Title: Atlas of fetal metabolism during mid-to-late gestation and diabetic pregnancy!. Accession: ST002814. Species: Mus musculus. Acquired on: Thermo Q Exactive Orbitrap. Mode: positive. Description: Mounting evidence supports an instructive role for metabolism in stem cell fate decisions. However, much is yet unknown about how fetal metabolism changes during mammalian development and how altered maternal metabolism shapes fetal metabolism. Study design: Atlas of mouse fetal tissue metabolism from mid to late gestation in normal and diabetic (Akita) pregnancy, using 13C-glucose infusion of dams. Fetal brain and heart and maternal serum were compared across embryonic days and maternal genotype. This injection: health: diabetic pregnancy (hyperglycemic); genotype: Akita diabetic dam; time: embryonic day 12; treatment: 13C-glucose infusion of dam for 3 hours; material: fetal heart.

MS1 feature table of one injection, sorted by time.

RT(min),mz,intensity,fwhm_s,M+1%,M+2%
8.19,116.0344,1.4e5,19,-,-
8.19,198.0368,1.3e5,19,-,-
8.19,339.0921,1.1e5,16,-,-
8.19,198.0843,7.0e4,16,-,-
8.19,358.1214,5.5e4,16,-,-
8.19,340.0956,5.0e4,16,-,-
8.19,361.0737,4.2e4,13,-,-
8.19,89.0431,4.1e4,16,-,-
8.19,298.0960,3.5e4,19,-,-
8.19,132.1018,3.3e4,45,-,-
8.19,74.0242,2.8e4,16,-,-
8.19,310.0960,2.7e4,38,-,-
8.24,330.0721,1.1e5,22,-,-
8.24,402.1537,5.8e4,16,-,-
8.24,238.0918,5.8e4,32,-,-
8.24,239.1863,5.0e4,38,-,-
8.24,456.1998,4.6e4,16,-,-
8.24,378.0681,4.4e4,13,-,-
8.24,157.0738,4.3e4,68,-,-
8.24,190.0256,4.2e4,13,-,-
8.24,271.1031,4.1e4,13,-,-
8.24,117.0377,4.0e4,16,-,-
8.24,250.0926,4.0e4,19,-,-
8.24,136.0616,3.8e4,48,-,-
8.24,102.1280,3.7e4,19,-,-
8.24,193.0944,3.1e4,13,-,-
8.24,329.1483,2.2e4,19,-,-
8.24,114.0551,2.0e4,35,-,-
8.24,247.0921,1.9e4,22,-,-
8.24,332.1846,1.7e4,140,-,-
8.29,306.0747,8.8e4,22,-,-
8.29,195.0028,7.7e4,16,-,-
8.29,511.0953,5.8e4,19,-,-
8.29,156.0264,5.6e4,16,-,-
8.29,178.0084,4.8e4,13,-,-
8.29,450.1568,4.1e4,16,-,-
8.29,404.1603,3.7e4,16,-,-
8.29,245.0606,3.6e4,13,-,-
8.29,304.0996,3.5e4,13,-,-
8.29,582.0598,3.1e4,13,-,-
8.29,306.0579,3.0e4,13,-,-
8.29,156.0547,3.0e4,41,-,-
8.29,356.0860,2.6e4,19,-,-
8.29,345.1316,2.5e4,19,-,-
8.29,401.2471,2.4e4,209,-,-
8.29,141.1133,2.2e4,890,-,-
8.29,349.1169,1.9e4,55,-,-
8.29,156.1286,1.8e4,58,-,-
8.29,192.1592,1.8e4,103,-,-
8.29,307.0610,1.7e4,13,-,-
8.29,238.1795,1.4e4,525,-,-
8.34,560.0779,1.9e5,16,19,-
8.34,168.0289,1.6e5,41,12,-
8.34,431.0717,1.5e5,19,-,-
8.34,311.1158,1.3e5,22,-,-
8.34,312.1192,1.2e5,22,-,-
8.34,316.1327,1.1e5,22,31,23
8.34,365.1046,1.0e5,32,-,-
8.34,188.0550,8.7e4,22,-,-
8.34,282.1177,8.6e4,19,-,-
8.34,313.1227,7.9e4,22,-,-
8.34,314.1261,4.5e4,22,-,-
8.34,189.0584,3.9e4,22,-,-
8.34,476.1614,3.7e4,22,-,-
8.34,260.0872,3.3e4,19,-,-
8.34,176.0309,3.1e4,19,-,-
8.34,255.0083,3.0e4,19,-,-
8.34,190.0616,3.0e4,16,-,-
8.34,315.1291,2.5e4,19,-,-
8.34,288.0646,2.4e4,19,-,-
8.34,323.1012,2.4e4,19,-,-
8.34,308.0641,2.2e4,16,-,-
8.34,191.1104,1.9e4,137,-,-
8.34,161.0919,1.7e4,19,-,-
8.40,445.1118,3.1e4,19,-,-
8.40,417.0904,3.1e4,16,-,-
8.40,741.1248,2.9e4,16,-,-
8.40,292.1020,2.6e4,22,-,-
8.40,210.0608,1.9e4,16,-,-
8.40,282.0272,1.8e4,16,-,-
8.45,395.1083,1.6e5,19,11,-
8.45,205.0816,1.2e5,22,-,-
8.45,216.0140,8.0e4,19,-,-
8.45,212.0526,6.0e4,59,-,-
8.45,442.1845,4.8e4,19,-,-
8.45,212.0780,4.7e4,45,-,-
8.45,470.1427,4.7e4,22,-,-
8.45,519.1777,4.5e4,45,-,-
8.45,256.0939,3.3e4,32,-,-
8.45,172.0716,3.2e4,22,-,-
8.45,317.0643,3.0e4,26,-,-
8.45,652.0514,2.3e4,22,-,-
8.45,176.0662,1.8e4,16,-,-
8.45,193.0809,1.5e4,19,-,-
8.45,244.1173,1.4e4,323,-,-
8.45,145.0970,9.6e3,141,-,-
8.50,325.0424,1.9e5,19,16,-
8.50,192.0322,1.8e5,22,15,11
8.50,819.1229,1.3e5,16,36,-
8.50,630.0699,1.3e5,22,22,13
